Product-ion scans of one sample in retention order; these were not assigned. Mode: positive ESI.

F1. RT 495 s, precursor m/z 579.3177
mass/charge | I(rel)
---: | ---:
152.991 | 7
162.976 | 9
180.986 | 47
198.996 | 9
216.986 | 7
219.001 | 8
234.995 | 32
237.048 | 10
244.979 | 18
262.990 | 100
263.992 | 9
319.050 | 13
375.113 | 5
449.184 | 8

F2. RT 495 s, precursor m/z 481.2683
mass/charge | I(rel)
---: | ---:
95.085 | 4
105.032 | 4
425.205 | 10
426.208 | 4
443.341 | 6
479.330 | 5
481.267 | 100

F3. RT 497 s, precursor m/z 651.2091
mass/charge | I(rel)
---: | ---:
337.098 | 100
338.101 | 21
339.103 | 3
525.168 | 4
581.233 | 17
582.237 | 3
637.292 | 14
638.300 | 3

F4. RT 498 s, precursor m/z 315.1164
mass/charge | I(rel)
---: | ---:
105.032 | 37
106.035 | 3
149.057 | 100
150.061 | 10

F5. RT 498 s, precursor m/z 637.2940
mass/charge | I(rel)
---: | ---:
147.114 | 9
239.042 | 4
337.017 | 28
338.022 | 3
393.079 | 38
394.081 | 7
469.108 | 6
525.170 | 33
526.173 | 9
581.232 | 100
582.235 | 32
583.237 | 6
637.294 | 37

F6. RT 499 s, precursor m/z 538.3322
mass/charge | I(rel)
---: | ---:
101.059 | 10
133.082 | 5
163.073 | 5
309.272 | 48
310.272 | 10
536.318 | 5
538.332 | 100

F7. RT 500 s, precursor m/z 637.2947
mass/charge | I(rel)
---: | ---:
147.114 | 7
239.043 | 4
337.018 | 29
338.021 | 3
393.080 | 37
394.083 | 7
469.107 | 7
525.170 | 32
526.175 | 8
581.234 | 100
582.237 | 35
583.238 | 6
637.294 | 38

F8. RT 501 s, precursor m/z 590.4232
mass/charge | I(rel)
---: | ---:
87.041 | 22
99.080 | 26
108.085 | 18
117.089 | 100
143.030 | 21
157.119 | 18
175.130 | 48
189.034 | 17
233.091 | 19
323.140 | 20
379.203 | 64
397.212 | 53
411.355 | 25
533.240 | 26

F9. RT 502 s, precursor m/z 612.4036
mass/charge | I(rel)
---: | ---:
117.090 | 3
175.127 | 3
180.986 | 3
198.995 | 1
259.028 | 1
269.132 | 2
283.257 | 1
315.092 | 3
389.168 | 1
447.287 | 1
563.366 | 1
609.327 | 2
609.397 | 2
612.405 | 100

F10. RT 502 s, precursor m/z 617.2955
mass/charge | I(rel)
---: | ---:
179.065 | 9
259.029 | 11
269.131 | 24
275.025 | 7
315.090 | 33
331.086 | 8
389.163 | 11
393.962 | 9
477.981 | 14
539.996 | 33
558.009 | 12
561.234 | 13
613.905 | 10
617.296 | 100

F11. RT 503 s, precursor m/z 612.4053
mass/charge | I(rel)
---: | ---:
117.090 | 2
180.987 | 2
259.032 | 2
269.130 | 3
283.260 | 1
315.095 | 2
389.166 | 2
389.245 | 2
505.330 | 1
543.229 | 2
609.321 | 3
609.399 | 2
610.327 | 2
612.408 | 100

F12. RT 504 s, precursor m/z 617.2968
mass/charge | I(rel)
---: | ---:
179.064 | 10
259.032 | 14
269.133 | 24
315.092 | 35
331.087 | 7
389.163 | 11
477.979 | 11
487.164 | 7
539.998 | 27
543.222 | 7
558.007 | 9
561.238 | 11
615.421 | 6
617.297 | 100

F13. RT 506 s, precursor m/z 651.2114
mass/charge | I(rel)
---: | ---:
337.100 | 100
338.103 | 19
519.250 | 8

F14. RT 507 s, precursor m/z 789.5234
mass/charge | I(rel)
---: | ---:
89.060 | 2
133.084 | 1
184.071 | 18
309.273 | 8
310.278 | 4
311.279 | 2
337.099 | 2
475.313 | 1
477.338 | 1
551.314 | 2
786.501 | 1
786.573 | 1
787.492 | 2
789.524 | 100

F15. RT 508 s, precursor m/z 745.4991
mass/charge | I(rel)
---: | ---:
175.095 | 1
184.074 | 1
309.273 | 2
310.278 | 3
311.283 | 1
365.133 | 1
743.391 | 1
743.498 | 1
745.497 | 100

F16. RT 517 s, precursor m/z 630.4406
mass/charge | I(rel)
---: | ---:
115.074 | 24
117.090 | 100
157.120 | 21
175.131 | 63
233.173 | 43
313.199 | 22
331.207 | 25
371.241 | 22
389.249 | 62
447.288 | 64
505.329 | 41
506.340 | 21
563.372 | 45
621.415 | 33

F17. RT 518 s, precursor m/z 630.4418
mass/charge | I(rel)
---: | ---:
115.075 | 27
117.090 | 100
157.103 | 30
157.120 | 28
175.132 | 93
233.174 | 49
255.158 | 23
313.196 | 43
331.207 | 27
389.247 | 75
447.288 | 71
505.332 | 64
563.374 | 64
621.415 | 42

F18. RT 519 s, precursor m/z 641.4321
mass/charge | I(rel)
---: | ---:
117.091 | 3
149.060 | 1
157.101 | 1
175.132 | 1
233.172 | 2
313.196 | 1
389.252 | 2
447.288 | 2
448.295 | 1
505.330 | 1
563.376 | 2
621.412 | 2
638.425 | 1
641.432 | 100

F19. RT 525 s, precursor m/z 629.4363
mass/charge | I(rel)
---: | ---:
97.065 | 11
115.075 | 100
116.077 | 11
117.091 | 12
231.158 | 10
311.186 | 16
329.190 | 13
387.235 | 23
445.277 | 17
503.320 | 11
626.411 | 33
626.922 | 10
627.416 | 19
629.427 | 11

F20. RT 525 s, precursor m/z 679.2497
mass/charge | I(rel)
---: | ---:
337.104 | 44
338.107 | 11
365.135 | 100
366.139 | 21
367.141 | 3
677.448 | 7

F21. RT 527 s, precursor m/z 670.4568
mass/charge | I(rel)
---: | ---:
117.091 | 4
175.132 | 3
186.123 | 1
233.175 | 2
313.197 | 2
331.212 | 1
389.253 | 1
447.293 | 2
505.336 | 1
563.378 | 1
667.440 | 2
667.506 | 2
668.461 | 1
670.458 | 100

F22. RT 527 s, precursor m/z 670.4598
mass/charge | I(rel)
---: | ---:
117.092 | 3
175.133 | 3
313.199 | 1
331.210 | 1
389.251 | 3
447.293 | 2
448.293 | 1
505.335 | 1
563.375 | 1
621.426 | 1
667.436 | 1
667.508 | 1
668.512 | 1
670.460 | 100

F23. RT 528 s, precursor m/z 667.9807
mass/charge | I(rel)
---: | ---:
117.091 | 80
157.104 | 31
157.120 | 34
175.132 | 61
186.124 | 41
233.176 | 44
313.201 | 33
337.103 | 26
389.249 | 48
447.291 | 50
505.335 | 53
621.418 | 34
665.425 | 100
666.424 | 63

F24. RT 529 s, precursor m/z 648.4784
mass/charge | I(rel)
---: | ---:
87.045 | 6
108.086 | 4
115.075 | 5
117.092 | 11
157.123 | 5
175.134 | 7
233.176 | 4
337.106 | 100
338.109 | 13

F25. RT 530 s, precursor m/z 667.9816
mass/charge | I(rel)
---: | ---:
99.082 | 34
117.091 | 100
157.105 | 50
175.133 | 99
186.127 | 42
233.173 | 52
313.199 | 44
389.253 | 85
390.256 | 37
447.293 | 88
505.337 | 67
563.380 | 65
621.421 | 68
665.416 | 45

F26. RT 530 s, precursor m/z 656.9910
mass/charge | I(rel)
---: | ---:
99.081 | 35
115.075 | 23
117.092 | 100
157.122 | 25
175.134 | 76
233.176 | 45
313.201 | 35
331.213 | 37
389.253 | 70
447.295 | 87
505.337 | 67
506.344 | 21
563.381 | 53
621.419 | 31

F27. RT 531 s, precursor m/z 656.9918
mass/charge | I(rel)
---: | ---:
115.076 | 39
117.092 | 100
157.120 | 21
175.134 | 71
186.126 | 21
233.175 | 34
313.199 | 27
331.209 | 31
371.247 | 22
389.251 | 70
447.294 | 94
505.339 | 70
563.378 | 50
621.421 | 41

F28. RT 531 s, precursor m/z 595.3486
mass/charge | I(rel)
---: | ---:
279.231 | 3
391.207 | 3
463.193 | 3
481.205 | 11
493.278 | 5
519.259 | 5
537.270 | 22
538.271 | 9
539.285 | 6
593.334 | 100
593.421 | 4
595.346 | 78

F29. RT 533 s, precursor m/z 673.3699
mass/charge | I(rel)
---: | ---:
407.205 | 6
669.953 | 15
670.459 | 100
670.960 | 68
671.461 | 31
673.370 | 12

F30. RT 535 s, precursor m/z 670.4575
mass/charge | I(rel)
---: | ---:
115.074 | 7
117.090 | 2
157.106 | 2
197.009 | 3
215.016 | 3
227.123 | 2
311.183 | 2
311.298 | 2
389.253 | 2
447.295 | 2
505.334 | 2
621.428 | 2
667.417 | 3
670.455 | 100

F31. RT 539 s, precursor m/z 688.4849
mass/charge | I(rel)
---: | ---:
117.091 | 21
157.102 | 5
175.132 | 13
233.173 | 8
313.199 | 6
331.207 | 5
389.250 | 12
447.291 | 11
505.333 | 11
563.376 | 9
621.416 | 8
679.456 | 5
686.449 | 100
686.950 | 73

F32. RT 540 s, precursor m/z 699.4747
mass/charge | I(rel)
---: | ---:
117.091 | 3
157.103 | 1
175.130 | 3
186.123 | 1
233.171 | 1
311.293 | 1
313.196 | 1
389.248 | 2
447.290 | 3
505.334 | 3
563.376 | 2
621.417 | 2
679.458 | 1
699.475 | 100

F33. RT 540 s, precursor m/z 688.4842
mass/charge | I(rel)
---: | ---:
117.090 | 32
157.119 | 10
175.133 | 31
233.173 | 15
313.195 | 11
331.209 | 9
389.250 | 25
447.291 | 25
505.333 | 20
563.374 | 17
621.416 | 11
679.461 | 13
686.449 | 100
686.951 | 71

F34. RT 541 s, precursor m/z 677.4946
mass/charge | I(rel)
---: | ---:
87.045 | 15
99.081 | 14
108.085 | 26
115.076 | 13
117.090 | 40
137.107 | 10
157.122 | 19
175.132 | 26
233.174 | 10
337.103 | 44
338.110 | 7
365.135 | 100
366.139 | 19
675.440 | 4

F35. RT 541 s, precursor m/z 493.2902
mass/charge | I(rel)
---: | ---:
491.360 | 6
493.288 | 100

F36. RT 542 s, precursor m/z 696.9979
mass/charge | I(rel)
---: | ---:
117.091 | 21
175.133 | 17
186.123 | 12
233.174 | 11
389.250 | 15
437.209 | 10
447.290 | 19
505.339 | 20
506.350 | 12
563.373 | 11
621.418 | 11
693.453 | 100
694.456 | 80
695.462 | 28

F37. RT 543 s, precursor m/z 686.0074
mass/charge | I(rel)
---: | ---:
115.075 | 40
117.091 | 100
157.122 | 29
175.132 | 85
227.127 | 31
233.174 | 32
313.198 | 40
331.206 | 30
389.249 | 72
447.291 | 72
505.332 | 79
563.373 | 61
621.416 | 43
679.459 | 46

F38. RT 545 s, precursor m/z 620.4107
mass/charge | I(rel)
---: | ---:
133.084 | 5
289.939 | 5
331.950 | 6
393.968 | 14
413.976 | 9
415.966 | 9
455.984 | 13
475.992 | 14
477.985 | 23
540.003 | 67
541.006 | 9
558.014 | 24
617.465 | 5
620.410 | 100

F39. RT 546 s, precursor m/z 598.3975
mass/charge | I(rel)
---: | ---:
89.060 | 1
133.086 | 3
144.077 | 3
156.105 | 1
166.088 | 3
177.113 | 2
217.157 | 2
221.144 | 1
289.155 | 2
377.218 | 1
540.461 | 1
595.374 | 2
595.427 | 1
598.398 | 100

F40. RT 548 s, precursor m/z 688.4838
mass/charge | I(rel)
---: | ---:
115.075 | 100
117.091 | 42
173.117 | 17
175.131 | 17
311.183 | 24
387.234 | 44
389.248 | 15
445.275 | 27
447.286 | 17
503.323 | 16
505.332 | 16
679.451 | 17
684.958 | 23
685.457 | 34

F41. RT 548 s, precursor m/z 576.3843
mass/charge | I(rel)
---: | ---:
89.058 | 3
109.103 | 3
111.118 | 3
133.088 | 4
147.113 | 3
261.106 | 4
275.198 | 5
337.103 | 6
365.132 | 5
377.217 | 3
573.172 | 3
573.382 | 3
574.408 | 3
576.384 | 100

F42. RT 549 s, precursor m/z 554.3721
mass/charge | I(rel)
---: | ---:
85.101 | 3
133.084 | 6
177.112 | 4
377.219 | 3
421.245 | 2
550.625 | 2
551.269 | 2
551.325 | 8
551.387 | 14
551.563 | 2
551.630 | 11
552.392 | 13
552.638 | 3
554.371 | 100

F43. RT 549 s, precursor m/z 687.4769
mass/charge | I(rel)
---: | ---:
115.075 | 39
117.090 | 9
311.179 | 9
329.192 | 10
387.231 | 16
445.276 | 9
447.288 | 8
503.319 | 11
561.362 | 10
679.461 | 9
684.450 | 100
684.953 | 78
685.456 | 44
685.955 | 13

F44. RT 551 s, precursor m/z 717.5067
mass/charge | I(rel)
---: | ---:
117.091 | 100
157.102 | 26
157.123 | 26
175.131 | 71
186.124 | 21
233.175 | 47
313.197 | 18
331.208 | 32
389.250 | 52
447.291 | 67
505.333 | 45
563.380 | 33
621.416 | 26
679.459 | 29

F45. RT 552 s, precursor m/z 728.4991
mass/charge | I(rel)
---: | ---:
117.090 | 3
157.105 | 1
175.133 | 2
186.124 | 2
233.172 | 2
331.208 | 1
389.250 | 3
447.292 | 3
505.333 | 3
563.372 | 3
621.421 | 2
679.456 | 2
724.971 | 2
728.498 | 100

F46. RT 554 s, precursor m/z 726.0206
mass/charge | I(rel)
---: | ---:
117.091 | 78
157.104 | 28
175.132 | 54
186.124 | 30
233.175 | 33
389.252 | 49
447.290 | 66
505.333 | 56
563.377 | 52
621.418 | 45
679.456 | 34
723.390 | 100
724.395 | 48
724.466 | 29

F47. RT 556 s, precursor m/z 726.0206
mass/charge | I(rel)
---: | ---:
115.075 | 32
117.091 | 66
157.105 | 29
175.132 | 47
233.172 | 29
337.103 | 100
389.252 | 49
447.293 | 60
505.332 | 57
563.374 | 41
621.417 | 36
679.461 | 33
723.392 | 69
724.401 | 31

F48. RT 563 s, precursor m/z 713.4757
mass/charge | I(rel)
---: | ---:
87.044 | 4
115.076 | 4
117.089 | 2
389.246 | 2
447.290 | 2
563.374 | 1
621.419 | 2
690.478 | 2
690.984 | 2
691.476 | 1
710.413 | 3
711.411 | 2
711.494 | 2
713.474 | 100

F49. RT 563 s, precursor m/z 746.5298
mass/charge | I(rel)
---: | ---:
117.091 | 100
157.105 | 31
157.119 | 29
175.132 | 76
186.122 | 39
233.174 | 43
331.209 | 43
389.250 | 53
447.291 | 76
505.332 | 63
563.373 | 60
621.418 | 55
679.462 | 37
737.503 | 37

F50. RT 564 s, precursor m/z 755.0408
mass/charge | I(rel)
---: | ---:
117.091 | 91
157.103 | 44
175.133 | 100
186.123 | 31
233.175 | 47
313.200 | 34
331.209 | 35
389.253 | 82
447.293 | 89
505.336 | 77
563.377 | 75
621.418 | 55
679.460 | 48
680.466 | 28

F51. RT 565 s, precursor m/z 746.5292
mass/charge | I(rel)
---: | ---:
115.075 | 32
117.091 | 100
157.122 | 35
175.133 | 78
186.123 | 31
233.174 | 42
331.208 | 38
389.250 | 74
447.293 | 87
505.335 | 73
563.376 | 66
621.419 | 58
679.462 | 45
737.503 | 37

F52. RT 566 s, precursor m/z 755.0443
mass/charge | I(rel)
---: | ---:
117.091 | 100
157.104 | 54
157.121 | 42
175.133 | 85
186.123 | 59
233.174 | 48
331.210 | 40
389.250 | 79
447.291 | 87
505.331 | 93
563.376 | 80
621.417 | 59
679.461 | 57
737.501 | 46

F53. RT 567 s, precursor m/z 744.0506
mass/charge | I(rel)
---: | ---:
115.075 | 47
117.091 | 100
157.122 | 35
175.132 | 79
186.125 | 30
233.175 | 47
331.208 | 32
389.250 | 63
447.293 | 93
505.333 | 86
563.377 | 60
621.419 | 45
679.457 | 48
737.505 | 37

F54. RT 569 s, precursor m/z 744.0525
mass/charge | I(rel)
---: | ---:
115.075 | 82
117.091 | 100
175.133 | 67
233.173 | 45
387.236 | 36
389.249 | 72
445.277 | 43
447.292 | 94
505.334 | 79
563.378 | 63
621.416 | 58
679.461 | 47
737.502 | 39
742.497 | 41

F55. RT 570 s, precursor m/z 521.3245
mass/charge | I(rel)
---: | ---:
518.374 | 7
519.397 | 8
521.323 | 100

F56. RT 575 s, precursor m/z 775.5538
mass/charge | I(rel)
---: | ---:
115.075 | 34
117.091 | 100
157.123 | 49
175.133 | 90
186.123 | 23
233.174 | 44
331.210 | 24
389.250 | 66
447.294 | 80
505.333 | 72
563.375 | 61
621.421 | 54
679.460 | 44
737.503 | 31

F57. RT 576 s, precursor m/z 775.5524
mass/charge | I(rel)
---: | ---:
117.091 | 100
157.105 | 32
157.122 | 38
175.133 | 74
186.124 | 32
233.176 | 46
331.210 | 26
389.251 | 69
447.294 | 74
505.335 | 62
563.379 | 72
621.420 | 50
679.461 | 45
737.502 | 35

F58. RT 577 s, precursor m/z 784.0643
mass/charge | I(rel)
---: | ---:
117.091 | 81
175.132 | 50
186.124 | 50
215.145 | 30
233.175 | 43
337.105 | 84
389.250 | 60
447.294 | 79
471.308 | 100
505.336 | 77
563.377 | 61
621.418 | 60
679.462 | 53
737.506 | 37

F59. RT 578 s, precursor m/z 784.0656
mass/charge | I(rel)
---: | ---:
117.091 | 100
157.103 | 37
175.133 | 79
186.124 | 61
233.174 | 62
337.107 | 50
389.251 | 69
447.294 | 93
471.310 | 61
505.337 | 85
563.378 | 94
621.420 | 69
679.460 | 71
737.505 | 47

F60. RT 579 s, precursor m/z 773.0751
mass/charge | I(rel)
---: | ---:
115.075 | 56
117.091 | 100
157.104 | 35
157.122 | 37
175.133 | 85
186.125 | 36
233.175 | 45
389.252 | 81
447.294 | 83
505.335 | 83
563.379 | 69
621.419 | 66
679.463 | 51
737.506 | 41

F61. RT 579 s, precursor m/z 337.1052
mass/charge | I(rel)
---: | ---:
335.186 | 5
337.104 | 100

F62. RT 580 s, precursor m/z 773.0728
mass/charge | I(rel)
---: | ---:
115.075 | 66
117.091 | 100
157.122 | 33
175.134 | 65
186.124 | 32
233.175 | 48
389.251 | 74
447.294 | 84
505.336 | 68
563.378 | 70
621.421 | 62
679.465 | 60
737.506 | 39
771.518 | 38

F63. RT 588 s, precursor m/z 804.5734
mass/charge | I(rel)
---: | ---:
115.075 | 32
117.091 | 100
157.104 | 31
157.124 | 33
175.133 | 79
186.125 | 40
233.175 | 47
389.252 | 69
447.295 | 72
505.336 | 67
563.378 | 69
621.423 | 49
679.462 | 46
737.500 | 41

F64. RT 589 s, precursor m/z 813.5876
mass/charge | I(rel)
---: | ---:
115.076 | 29
117.092 | 80
157.122 | 31
175.134 | 54
186.124 | 41
233.175 | 42
389.253 | 63
447.294 | 100
505.336 | 87
563.379 | 77
621.421 | 53
679.461 | 60
737.506 | 56
795.549 | 49

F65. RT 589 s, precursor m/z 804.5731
mass/charge | I(rel)
---: | ---:
115.076 | 55
117.091 | 100
157.123 | 41
175.133 | 89
186.124 | 40
233.176 | 49
389.252 | 80
447.294 | 89
505.337 | 80
563.378 | 75
621.422 | 62
679.462 | 65
737.501 | 48
795.551 | 43

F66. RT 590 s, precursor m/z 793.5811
mass/charge | I(rel)
---: | ---:
87.044 | 36
99.080 | 25
108.086 | 96
115.076 | 48
117.091 | 100
137.106 | 44
157.123 | 51
166.127 | 16
175.134 | 86
176.136 | 13
195.149 | 11
233.175 | 50
291.216 | 22
367.271 | 15

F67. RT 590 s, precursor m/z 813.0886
mass/charge | I(rel)
---: | ---:
117.091 | 94
157.104 | 49
175.133 | 72
186.124 | 61
233.175 | 47
389.252 | 65
447.295 | 89
505.336 | 100
563.376 | 65
564.383 | 36
621.421 | 88
679.464 | 63
737.506 | 50
795.548 | 45

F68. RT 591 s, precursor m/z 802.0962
mass/charge | I(rel)
---: | ---:
115.076 | 47
117.091 | 94
157.122 | 58
175.133 | 79
186.124 | 39
233.175 | 51
389.252 | 78
447.293 | 100
505.336 | 88
563.380 | 66
621.421 | 85
679.462 | 64
737.503 | 52
800.543 | 40

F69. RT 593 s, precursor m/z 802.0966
mass/charge | I(rel)
---: | ---:
115.075 | 48
117.092 | 76
157.121 | 41
175.133 | 69
186.126 | 36
233.174 | 35
389.252 | 60
447.295 | 78
505.335 | 70
563.377 | 48
621.422 | 59
679.459 | 41
737.506 | 38
800.540 | 100

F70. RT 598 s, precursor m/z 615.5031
mass/charge | I(rel)
---: | ---:
133.104 | 22
147.116 | 15
189.006 | 10
203.175 | 10
333.167 | 15
337.171 | 13
523.446 | 12
573.313 | 15
597.496 | 14
612.470 | 10
613.457 | 13
615.499 | 100

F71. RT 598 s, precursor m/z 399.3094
mass/charge | I(rel)
---: | ---:
95.086 | 4
118.967 | 4
133.976 | 5
150.093 | 11
397.304 | 5
399.310 | 100

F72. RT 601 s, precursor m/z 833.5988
mass/charge | I(rel)
---: | ---:
99.081 | 45
115.076 | 67
117.091 | 100
157.122 | 40
175.134 | 82
186.125 | 56
233.174 | 50
389.253 | 73
447.296 | 80
505.338 | 65
563.380 | 65
621.422 | 69
679.465 | 44
737.506 | 45

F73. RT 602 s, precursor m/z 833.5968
mass/charge | I(rel)
---: | ---:
115.075 | 39
117.092 | 100
157.105 | 41
157.123 | 50
175.133 | 69
186.125 | 37
233.176 | 51
389.253 | 61
447.295 | 90
505.338 | 59
563.379 | 56
621.420 | 61
679.467 | 52
737.503 | 45

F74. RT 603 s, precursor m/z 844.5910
mass/charge | I(rel)
---: | ---:
117.091 | 5
157.105 | 3
175.133 | 4
186.125 | 3
233.176 | 2
389.253 | 4
447.296 | 7
505.336 | 7
563.379 | 6
621.425 | 6
679.463 | 5
737.506 | 4
795.541 | 2
844.590 | 100

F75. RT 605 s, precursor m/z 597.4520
mass/charge | I(rel)
---: | ---:
167.108 | 2
183.100 | 3
195.100 | 3
303.232 | 2
317.173 | 15
317.211 | 58
318.183 | 3
318.215 | 13
319.225 | 4
411.366 | 5
497.362 | 3
498.363 | 2
595.382 | 2
597.451 | 100

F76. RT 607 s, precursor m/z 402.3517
mass/charge | I(rel)
---: | ---:
121.063 | 5
136.052 | 28
137.061 | 100
138.067 | 45
149.061 | 5
149.097 | 5
150.067 | 13
163.077 | 18
177.091 | 72
178.095 | 7
191.107 | 8
399.306 | 5
400.315 | 7
402.350 | 52

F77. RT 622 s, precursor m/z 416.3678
mass/charge | I(rel)
---: | ---:
123.082 | 3
150.069 | 20
151.076 | 100
152.081 | 14
164.084 | 4
177.092 | 5
191.108 | 19
192.112 | 3
205.124 | 3
416.368 | 28

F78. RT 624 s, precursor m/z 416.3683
mass/charge | I(rel)
---: | ---:
150.069 | 21
151.076 | 100
152.082 | 16
164.085 | 4
177.093 | 7
191.108 | 17
416.368 | 29

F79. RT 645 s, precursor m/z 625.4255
mass/charge | I(rel)
---: | ---:
477.992 | 4
540.008 | 10
558.020 | 4
622.032 | 100
623.036 | 25

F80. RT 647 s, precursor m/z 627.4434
mass/charge | I(rel)
---: | ---:
117.090 | 35
155.081 | 29
174.073 | 57
175.071 | 29
203.094 | 67
204.091 | 39
232.113 | 68
233.111 | 24
249.059 | 30
261.135 | 59
319.184 | 28
447.296 | 28
624.035 | 100
625.041 | 34

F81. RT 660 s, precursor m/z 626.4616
mass/charge | I(rel)
---: | ---:
87.044 | 6
99.081 | 5
108.085 | 4
115.075 | 6
117.092 | 10
157.122 | 4
175.131 | 8
233.174 | 7
540.009 | 4
541.006 | 9
559.018 | 7
622.020 | 5
623.033 | 100
624.033 | 27

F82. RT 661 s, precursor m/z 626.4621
mass/charge | I(rel)
---: | ---:
87.044 | 11
108.087 | 5
115.075 | 7
117.092 | 10
157.125 | 3
175.134 | 10
233.176 | 4
478.994 | 9
540.010 | 3
541.013 | 8
559.018 | 5
622.022 | 8
623.033 | 100
624.037 | 35

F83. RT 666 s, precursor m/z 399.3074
mass/charge | I(rel)
---: | ---:
95.086 | 5
109.102 | 5
135.117 | 5
396.421 | 11
397.422 | 6
399.307 | 100

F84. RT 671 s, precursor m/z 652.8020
mass/charge | I(rel)
---: | ---:
87.044 | 19
108.086 | 28
117.091 | 20
137.108 | 15
157.124 | 25
166.128 | 10
175.133 | 24
233.176 | 15
337.105 | 100
338.109 | 15
339.108 | 7
447.300 | 12
505.337 | 11
563.378 | 13

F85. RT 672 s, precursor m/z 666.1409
mass/charge | I(rel)
---: | ---:
117.091 | 90
174.073 | 58
261.133 | 56
313.201 | 57
380.247 | 63
389.252 | 63
409.273 | 50
438.288 | 51
447.293 | 87
467.308 | 67
496.327 | 41
505.332 | 100
563.375 | 84
621.422 | 62

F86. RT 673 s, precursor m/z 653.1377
mass/charge | I(rel)
---: | ---:
87.045 | 10
108.086 | 19
115.076 | 9
117.091 | 23
137.106 | 13
157.123 | 10
175.135 | 16
233.175 | 17
273.174 | 7
337.104 | 100
338.111 | 25
447.298 | 14
505.336 | 8
563.375 | 10

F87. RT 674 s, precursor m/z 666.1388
mass/charge | I(rel)
---: | ---:
117.091 | 97
175.133 | 56
232.115 | 62
380.244 | 65
389.256 | 89
409.262 | 64
438.289 | 59
438.792 | 48
447.291 | 100
467.309 | 71
505.335 | 92
525.351 | 64
563.379 | 94
621.419 | 95

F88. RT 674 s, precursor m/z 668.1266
mass/charge | I(rel)
---: | ---:
117.091 | 11
174.071 | 8
203.096 | 8
380.247 | 8
389.251 | 16
409.264 | 8
438.288 | 8
447.295 | 13
467.307 | 8
505.336 | 14
539.269 | 7
563.373 | 12
621.422 | 21
668.125 | 100

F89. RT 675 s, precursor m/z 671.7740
mass/charge | I(rel)
---: | ---:
174.072 | 18
203.093 | 17
232.112 | 12
249.061 | 13
261.133 | 11
307.104 | 13
423.185 | 12
563.378 | 12
597.311 | 17
621.421 | 13
667.795 | 13
668.126 | 100
668.460 | 64
668.793 | 44

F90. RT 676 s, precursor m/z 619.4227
mass/charge | I(rel)
---: | ---:
189.004 | 14
203.020 | 12
225.042 | 16
239.059 | 11
337.166 | 88
338.169 | 20
339.166 | 37
393.968 | 14
415.971 | 12
455.989 | 17
475.995 | 14
477.988 | 35
540.007 | 100
558.016 | 28

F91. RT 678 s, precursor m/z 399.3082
mass/charge | I(rel)
---: | ---:
115.965 | 6
116.972 | 7
147.117 | 12
191.143 | 5
232.055 | 5
248.071 | 10
250.057 | 7
264.095 | 10
265.103 | 5
345.161 | 6
352.678 | 57
353.180 | 9
353.687 | 9
399.306 | 100

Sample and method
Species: Homo sapiens
Acquired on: maXis
Preparation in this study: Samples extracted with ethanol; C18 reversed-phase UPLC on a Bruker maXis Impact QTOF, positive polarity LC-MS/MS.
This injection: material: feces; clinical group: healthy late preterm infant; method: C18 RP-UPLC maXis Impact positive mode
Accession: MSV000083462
